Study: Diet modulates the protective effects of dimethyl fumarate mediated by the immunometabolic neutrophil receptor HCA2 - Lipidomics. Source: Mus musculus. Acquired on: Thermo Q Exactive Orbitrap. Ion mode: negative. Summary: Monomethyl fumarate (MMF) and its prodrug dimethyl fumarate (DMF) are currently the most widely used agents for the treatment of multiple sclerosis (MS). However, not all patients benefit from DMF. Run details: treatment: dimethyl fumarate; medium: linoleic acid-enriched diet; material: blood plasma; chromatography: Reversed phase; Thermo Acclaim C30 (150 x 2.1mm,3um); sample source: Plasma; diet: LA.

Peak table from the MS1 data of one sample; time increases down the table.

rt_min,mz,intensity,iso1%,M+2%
13.58,1263.591,4.7e4,-,-
13.58,1445.503,4.5e4,-,-
13.58,966.697,4.0e4,-,-
13.62,1130.576,5.4e5,54,20
13.62,1063.593,4.2e5,-,-
13.62,1198.564,3.6e5,60,-
13.62,1034.740,2.9e5,62,23
13.62,1266.550,2.6e5,63,24
13.62,1334.538,1.7e5,62,28
13.62,988.735,1.2e5,57,-
13.62,984.569,1.1e5,-,-
13.62,1402.524,1.0e5,71,36
13.62,764.563,9.6e4,-,-
13.62,1120.542,8.6e4,-,-
13.62,1144.593,8.6e4,56,-
13.62,1470.514,8.4e4,73,-
13.62,1102.727,8.3e4,-,-
13.62,1212.581,7.9e4,62,-
13.62,1076.605,7.8e4,65,-
13.62,1079.579,7.5e4,-,-
13.62,1280.568,5.9e4,67,-
13.62,1538.499,5.6e4,59,-
13.62,668.520,5.6e4,-,-
13.62,1147.567,5.6e4,-,-
13.62,1256.516,5.5e4,-,-
13.62,1348.556,5.3e4,68,-
13.62,1215.554,5.0e4,-,-
13.62,1512.486,4.7e4,-,-
13.62,1034.559,4.5e4,-,-
13.62,1416.549,4.4e4,-,-
13.62,1009.620,4.4e4,-,-
13.62,1066.566,4.4e4,-,-
13.62,2013.184,4.3e4,-,-
13.62,1324.501,4.2e4,114,91
13.62,602.531,4.0e4,-,-
13.62,998.577,4.0e4,-,-
13.65,609.560,7.8e5,41,-
13.65,862.600,4.0e5,52,-
13.65,563.554,3.3e5,35,-
13.65,805.648,2.1e5,-,-
